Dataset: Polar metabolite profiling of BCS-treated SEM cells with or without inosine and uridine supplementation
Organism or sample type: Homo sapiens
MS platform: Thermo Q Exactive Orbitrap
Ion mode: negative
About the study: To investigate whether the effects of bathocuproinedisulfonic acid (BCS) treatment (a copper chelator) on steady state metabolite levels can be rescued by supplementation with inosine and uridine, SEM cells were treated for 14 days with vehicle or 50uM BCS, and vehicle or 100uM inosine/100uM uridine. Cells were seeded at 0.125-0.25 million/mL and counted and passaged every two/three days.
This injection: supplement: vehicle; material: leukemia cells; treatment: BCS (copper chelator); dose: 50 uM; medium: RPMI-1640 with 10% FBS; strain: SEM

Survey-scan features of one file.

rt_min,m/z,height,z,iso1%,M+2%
0.78,276.932,2.7e4,-,-,-
0.78,174.956,2.4e4,-,-,-
0.78,194.047,2.1e4,-,-,-
0.78,157.027,1.8e4,-,-,-
0.78,405.286,1.7e4,-,-,-
0.78,170.029,1.7e4,-,-,-
0.80,232.925,1.2e5,-,-,-
0.80,139.053,2.2e4,-,-,-
0.80,244.906,2.0e4,-,-,-
0.80,100.946,2.0e4,-,-,-
0.80,292.192,1.9e4,-,-,-
0.82,77.970,2.0e4,-,-,-
0.82,208.986,2.0e4,-,-,-
0.82,243.160,1.9e4,-,-,-
0.82,229.145,1.7e4,-,-,-
0.82,197.997,1.7e4,-,-,-
0.82,155.109,1.7e4,-,-,-
0.84,135.031,9.6e5,-,-,-
0.84,241.109,2.1e4,-,-,-
0.84,430.973,2.0e4,-,-,-
0.84,334.998,2.0e4,-,-,-
0.86,360.888,2.9e4,-,-,-
0.86,200.003,2.5e4,-,-,-
0.88,235.134,2.0e4,-,-,-
0.88,273.976,1.7e4,-,-,-
0.90,211.135,2.1e4,-,-,-
0.92,170.981,2.5e4,-,-,-
0.92,94.984,2.2e4,-,-,-
0.92,338.972,2.0e4,-,-,-
0.92,112.014,2.0e4,-,-,-
0.92,164.000,1.9e4,-,-,-
0.92,219.940,1.8e4,-,-,-
0.92,299.913,1.7e4,-,-,-
0.94,124.005,3.5e4,-,-,-
0.94,115.008,2.5e4,-,-,-
0.94,130.052,2.2e4,-,-,-
0.94,99.045,1.9e4,-,-,-
0.94,198.987,1.8e4,-,-,-
0.94,179.011,1.7e4,-,-,-
0.96,337.311,2.8e4,-,-,-
0.96,149.110,2.6e4,-,-,-
0.98,106.042,3.6e5,-,-,-
0.98,83.025,1.2e5,-,-,-
0.98,120.058,3.7e4,-,-,-
0.98,134.037,3.2e4,-,-,-
0.98,124.053,2.9e4,-,-,-
0.98,92.025,2.3e4,-,-,-
0.98,82.041,2.3e4,-,-,-
0.98,76.988,2.0e4,-,-,-
0.98,228.014,2.0e4,-,-,-
0.98,184.962,2.0e4,-,-,-
0.98,197.978,2.0e4,-,-,-
0.98,312.008,1.7e4,-,-,-
1.00,530.466,3.3e4,-,-,-
1.00,215.093,2.9e4,-,-,-
1.00,199.955,1.8e4,-,-,-
1.00,295.885,1.8e4,-,-,-
1.02,179.996,2.0e4,-,-,-
1.04,241.181,1.9e4,-,-,-
1.06,166.958,2.0e4,-,-,-
1.06,213.223,2.0e4,-,-,-
1.08,112.000,2.1e4,-,-,-
1.08,279.163,1.9e4,-,-,-
1.10,80.965,1.1e6,-,-,-
1.10,164.990,2.8e4,-,-,-
1.10,169.088,2.8e4,-,-,-
1.10,97.041,2.5e4,-,-,-
1.10,113.062,2.4e4,-,-,-
1.10,241.029,2.0e4,-,-,-
1.10,238.128,2.0e4,-,-,-
1.10,179.011,2.0e4,-,-,-
1.10,168.051,1.7e4,-,-,-
1.12,154.052,2.0e4,-,-,-
1.12,153.008,1.8e4,-,-,-
1.14,183.104,3.1e4,-,-,-
1.14,214.072,2.5e4,-,-,-
1.14,302.928,2.2e4,-,-,-
1.14,806.595,2.2e4,-,-,-
1.14,314.887,2.0e4,-,-,-
1.16,135.031,9.6e5,-,-,-
1.16,309.916,2.8e4,-,-,-
1.16,200.003,2.1e4,-,-,-
1.16,311.296,2.1e4,-,-,-
1.16,95.005,1.8e4,-,-,-
1.16,165.998,1.7e4,-,-,-
1.18,190.037,2.3e4,-,-,-
1.18,229.959,2.1e4,-,-,-
1.18,163.016,2.1e4,-,-,-
1.20,199.135,3.4e4,-,-,-
1.20,161.047,1.9e4,-,-,-
1.20,130.016,1.9e4,-,-,-
1.20,213.114,1.9e4,-,-,-
1.22,529.462,7.5e4,-,-,-
1.22,309.101,2.8e4,-,-,-
1.22,141.093,2.3e4,-,-,-
1.22,328.184,2.1e4,-,-,-
1.22,192.024,1.9e4,-,-,-
1.24,146.047,2.9e4,-,-,-
1.24,722.162,2.1e4,-,-,-
1.24,488.962,1.9e4,-,-,-
1.24,127.053,1.8e4,-,-,-
1.26,139.977,2.3e4,-,-,-
1.26,211.098,2.3e4,-,-,-
1.26,382.965,2.1e4,-,-,-
1.26,871.594,1.9e4,-,-,-
1.28,128.037,4.2e5,-,-,-
1.28,141.022,4.3e4,-,-,-
1.28,394.986,3.6e4,-,-,-
1.28,211.207,2.2e4,-,-,-
1.28,125.902,2.1e4,-,-,-
1.28,260.918,1.9e4,-,-,-
1.28,266.151,1.9e4,-,-,-
1.30,394.992,4.0e4,-,-,-
1.30,124.005,3.7e4,-,-,-
1.30,201.114,3.3e4,-,-,-
1.30,213.150,3.2e4,-,-,-
1.30,214.146,3.1e4,-,-,-
1.30,166.958,2.0e4,-,-,-
1.30,242.221,2.0e4,-,-,-
1.32,276.932,2.7e4,-,-,-
1.32,128.012,2.4e4,-,-,-
1.32,302.928,2.3e4,-,-,-
1.32,430.973,2.0e4,-,-,-
1.32,303.974,1.8e4,-,-,-
1.34,215.014,2.3e4,-,-,-
1.34,337.311,2.2e4,-,-,-
1.34,402.887,2.1e4,-,-,-
1.34,177.041,2.0e4,-,-,-
1.34,242.961,1.7e4,-,-,-
1.36,135.031,9.0e5,-,-,-
1.36,238.109,2.2e4,-,-,-
1.36,169.124,1.9e4,-,-,-
1.36,299.202,1.8e4,-,-,-
1.38,270.207,2.7e4,-,-,-
1.38,380.906,2.7e4,-,-,-
1.40,790.941,5.2e4,-,-,-
1.40,299.259,2.6e4,-,-,-
1.40,155.019,2.2e4,-,-,-
1.40,200.987,2.2e4,-,-,-
1.40,170.981,2.1e4,-,-,-
1.40,151.053,2.0e4,-,-,-
1.42,196.026,2.0e4,-,-,-
1.42,292.192,1.8e4,-,-,-
1.44,77.970,2.4e4,-,-,-
1.44,227.093,2.2e4,-,-,-
1.44,216.993,2.1e4,-,-,-
1.44,170.083,1.7e4,-,-,-
1.46,232.925,1.8e5,-,-,-
1.46,245.971,8.8e4,-,-,-
1.46,132.058,7.5e4,-,-,-
1.46,148.053,6.9e4,-,-,-
1.46,134.037,5.1e4,-,-,-
1.46,122.037,4.7e4,-,-,-
1.46,194.941,3.1e4,-,-,-
1.46,124.053,3.1e4,-,-,-
1.46,174.956,2.9e4,-,-,-
1.46,215.093,2.9e4,-,-,-
1.46,150.068,2.8e4,-,-,-
1.46,388.969,2.7e4,-,-,-
1.46,201.078,2.6e4,-,-,-
1.46,92.025,2.5e4,-,-,-
1.46,212.166,2.4e4,-,-,-
1.46,165.032,2.1e4,-,-,-
1.46,149.037,2.1e4,-,-,-
1.46,314.168,2.1e4,-,-,-
1.46,184.962,2.0e4,-,-,-
1.46,166.959,1.9e4,-,-,-
1.46,198.987,1.7e4,-,-,-
1.48,106.042,2.0e5,-,-,-
1.48,91.030,5.9e4,-,-,-
1.48,139.011,2.7e4,-,-,-
1.48,149.110,2.5e4,-,-,-
1.48,208.986,1.9e4,-,-,-
1.48,791.944,1.9e4,-,-,-
1.50,166.055,3.0e5,-,-,-
1.50,126.987,2.7e4,-,-,-
1.50,169.015,2.5e4,-,-,-
1.50,125.062,1.9e4,-,-,-
1.50,164.000,1.8e4,-,-,-
1.50,260.981,1.8e4,-,-,-
1.50,488.962,1.8e4,-,-,-
1.52,210.973,2.2e4,-,-,-
1.52,103.040,2.1e4,-,-,-
1.52,139.991,1.8e4,-,-,-
1.52,119.036,1.7e4,-,-,-
1.54,187.135,3.2e4,-,-,-
1.54,224.166,1.9e4,-,-,-
1.54,209.003,1.9e4,-,-,-
1.54,438.965,1.8e4,-,-,-
1.56,219.940,1.9e4,-,-,-
1.56,242.961,1.9e4,-,-,-
1.58,341.206,3.4e4,-,-,-
1.58,194.988,3.1e4,-,-,-
1.58,139.977,2.3e4,-,-,-
1.58,398.957,2.1e4,-,-,-
1.58,170.083,2.0e4,-,-,-
1.58,155.987,1.8e4,-,-,-
1.60,215.129,2.1e4,-,-,-
1.62,313.238,2.5e4,-,-,-
1.62,115.008,2.5e4,-,-,-
1.62,99.045,2.4e4,-,-,-
1.62,299.202,2.1e4,-,-,-
1.62,229.145,2.0e4,-,-,-
1.62,303.974,1.8e4,-,-,-
1.62,225.150,1.7e4,-,-,-
1.64,396.971,8.8e4,-,-,-
1.64,458.909,3.2e4,-,-,-
1.64,161.047,1.8e4,-,-,-
1.64,227.185,1.8e4,-,-,-
1.66,97.041,2.4e4,-,-,-
1.66,177.042,2.0e4,-,-,-
1.72,707.144,1.1e5,1,34,-
1.72,228.161,8.2e4,-,-,-
1.72,338.973,4.7e4,-,-,-
1.72,124.005,4.4e4,-,-,-
1.72,103.015,3.7e4,-,-,-
1.72,257.212,2.8e4,-,-,-
1.72,237.077,2.5e4,-,-,-
1.72,693.128,2.4e4,-,-,-
1.74,135.031,8.8e5,-,-,-
1.74,865.508,3.3e5,-,-,-
1.74,462.257,6.8e4,-,-,-
1.74,769.507,5.7e4,-,-,-
1.76,81.046,2.8e5,-,-,-
1.76,332.676,1.4e5,-,-,-
1.76,907.536,9.9e4,-,-,-
1.76,868.526,7.9e4,-,-,-
1.78,834.532,6.2e5,-,-,-
1.78,820.524,1.2e5,-,-,-
1.78,163.078,8.9e4,-,-,-
1.78,808.517,8.2e4,-,-,-
1.80,883.539,1.3e6,1,59,-
1.80,484.305,8.0e5,-,-,-
1.80,747.520,5.4e5,-,-,-
1.80,810.532,5.3e5,-,-,-
1.80,751.552,4.2e5,-,-,-
1.80,911.568,3.3e5,-,-,-
1.80,862.558,2.9e5,-,-,-
1.80,98.398,2.4e5,-,-,-
1.80,775.553,2.4e5,-,-,-
1.80,258.985,2.1e5,-,-,-
1.80,913.584,2.1e5,-,-,-
1.80,858.527,1.8e5,-,-,-
1.80,465.304,1.4e5,-,-,-
1.82,748.531,7.1e5,-,-,-
1.82,888.571,7.0e5,-,-,-
1.82,573.332,4.5e5,-,-,-
1.82,332.174,3.8e5,-,-,-
1.82,843.564,3.3e5,-,-,-
1.82,473.282,3.1e5,-,-,-
1.82,154.982,1.7e5,-,-,-
1.84,485.279,8.0e5,1,21,-
1.86,297.153,1.5e6,-,-,-
1.86,152.986,9.7e5,-,-,-
1.86,423.235,7.4e5,-,-,-
1.86,733.180,7.4e5,-,-,-
1.86,312.291,3.6e5,-,-,-
1.86,249.078,3.5e5,-,-,-
1.88,151.982,1.3e6,-,-,-
1.88,764.528,9.2e5,-,-,-
1.88,835.536,8.3e5,-,-,-
1.88,870.591,7.6e5,-,-,-
1.88,793.548,7.5e5,-,-,-
1.88,106.996,5.9e5,-,-,-
1.88,225.011,5.0e5,-,-,-
1.88,838.565,4.9e5,-,-,-
1.88,842.560,4.8e5,-,-,-
1.88,485.992,4.5e5,-,-,-
1.88,268.983,4.4e5,-,-,-
1.88,845.579,3.3e5,-,-,-
1.88,892.574,3.3e5,-,-,-
1.88,153.990,2.4e5,-,-,-
1.90,350.013,9.7e5,-,-,-
1.90,94.226,8.7e5,-,-,-
1.90,153.993,7.3e5,-,-,-
1.90,269.248,5.7e5,-,-,-
1.90,128.037,4.9e5,-,-,-
1.90,94.995,4.8e5,-,-,-
1.90,763.208,4.3e5,-,-,-
1.90,617.360,3.8e5,-,-,-
1.92,281.248,1.1e6,1,32,-
1.92,108.004,5.7e5,-,-,-
1.92,154.985,4.8e5,-,-,-
1.92,812.546,4.6e5,-,-,-
1.92,193.008,4.3e5,-,-,-
1.94,690.158,9.9e5,1,39,-
1.94,750.549,9.2e5,-,-,-
1.94,852.003,8.1e5,-,-,-
1.94,786.533,7.6e5,1,61,-
1.94,760.518,7.4e5,-,-,-
1.94,861.555,6.8e5,-,-,-
1.94,736.178,5.7e5,-,-,-
1.94,765.531,3.5e5,-,-,-
1.96,848.606,1.2e6,-,-,-
1.96,422.763,1.2e6,-,-,-
1.96,792.543,1.2e6,-,-,-
1.96,378.807,1.0e6,-,-,-
1.96,379.197,8.7e5,-,-,-
1.96,836.549,7.2e5,1,52,-
1.96,742.542,5.8e5,-,-,-
1.97,441.252,1.5e6,-,-,-
1.97,290.990,1.1e6,-,-,-
1.97,124.000,1.0e6,-,-,-
1.97,383.008,1.0e6,-,-,-
1.97,351.004,8.0e5,-,-,-
1.97,308.990,7.8e5,-,-,-
1.97,279.160,7.1e5,-,-,-
1.97,863.569,6.5e5,-,-,-
1.97,764.566,5.9e5,-,-,-
1.97,164.019,5.7e5,-,-,-
1.97,375.249,5.6e5,-,-,-
1.97,241.218,5.3e5,-,-,-
1.97,230.995,4.6e5,-,-,-
1.99,378.974,1.4e6,-,-,-
1.99,179.018,1.1e6,-,-,-
1.99,868.576,7.8e5,-,-,-
1.99,242.007,6.3e5,-,-,-
1.99,154.964,5.7e5,-,-,-
1.99,391.023,5.2e5,-,-,-
1.99,94.336,5.0e5,-,-,-
1.99,94.335,4.1e5,-,-,-
2.01,257.989,1.3e6,-,-,-
2.01,847.595,1.0e6,-,-,-
2.01,818.559,8.4e5,-,-,-
2.01,241.072,6.9e5,-,-,-
2.01,363.979,6.3e5,-,-,-
2.01,284.260,5.3e5,-,-,-
2.01,182.029,4.4e5,-,-,-
2.03,105.752,1.5e6,-,-,-
2.03,426.987,1.5e6,-,-,-
2.03,94.753,1.3e6,-,-,-
2.03,878.977,1.1e6,-,-,-
2.03,735.175,1.1e6,-,-,-
2.03,337.012,1.1e6,-,-,-
2.03,210.041,1.0e6,-,-,-
2.03,334.001,1.0e6,-,-,-
2.03,482.254,9.3e5,-,-,-
2.03,289.024,8.5e5,-,-,-
2.03,316.011,8.1e5,-,-,-
2.03,744.557,6.9e5,1,64,-
2.03,262.988,6.8e5,-,-,-
2.03,849.610,6.4e5,-,-,-
2.03,529.305,4.1e5,-,-,-
2.03,122.989,3.0e5,-,-,-
2.05,124.000,1.3e6,-,-,-
2.05,423.229,1.3e6,-,-,-
2.05,547.963,1.2e6,-,-,-
2.05,251.096,8.5e5,-,-,-
2.05,366.982,7.8e5,-,-,-
2.05,135.987,6.9e5,-,-,-
2.05,106.996,6.1e5,-,-,-
2.05,225.011,5.4e5,-,-,-
2.05,214.001,3.9e5,-,-,-
2.05,107.992,3.6e5,-,-,-
2.07,549.959,7.0e5,-,-,-
2.07,150.016,6.7e5,-,-,-
2.07,277.975,4.0e5,-,-,-
2.09,122.992,1.3e6,-,-,-
2.09,382.998,1.0e6,-,-,-
2.09,185.970,9.9e5,-,-,-
2.09,326.188,9.7e5,-,-,-
2.09,229.017,7.8e5,-,-,-
2.09,332.993,7.3e5,-,-,-
2.09,380.035,6.6e5,-,-,-
2.09,834.986,6.1e5,-,-,-
2.09,736.177,5.2e5,-,-,-
2.09,485.992,4.7e5,-,-,-
2.09,289.980,4.7e5,-,-,-
2.09,303.016,3.9e5,-,-,-
2.09,224.166,3.1e5,-,-,-
2.09,185.156,2.8e5,-,-,-
2.11,171.140,1.1e6,-,-,-
2.11,498.289,1.1e6,-,-,-
2.11,528.272,9.7e5,-,-,-
2.11,506.978,8.9e5,-,-,-
2.11,722.516,7.6e5,-,-,-
2.11,277.991,6.2e5,-,-,-
2.11,181.017,3.3e5,-,-,-
2.13,154.986,7.9e5,-,-,-
2.13,227.017,6.1e5,-,-,-
2.13,750.195,5.0e5,-,-,-
2.13,287.198,4.7e5,-,-,-
2.13,421.037,3.2e5,-,-,-
2.15,682.014,1.4e6,1,24,-
2.15,821.578,1.2e6,-,-,-
2.15,365.994,1.1e6,-,-,-
2.15,135.031,8.0e5,-,-,-
2.15,448.306,7.2e5,-,-,-
2.15,154.998,5.6e5,-,-,-
2.17,763.564,9.8e5,-,-,-
2.17,108.004,8.5e5,-,-,-
2.17,221.082,6.1e5,-,-,-
2.17,629.341,4.5e5,-,-,-
2.17,751.552,4.4e5,-,-,-
2.17,378.817,4.1e5,-,-,-
2.17,75.009,1.6e5,-,-,-
2.20,289.102,5.6e5,-,-,-
2.20,81.046,5.5e5,-,-,-
2.20,743.544,3.2e5,-,-,-
2.20,716.527,3.0e5,-,-,-
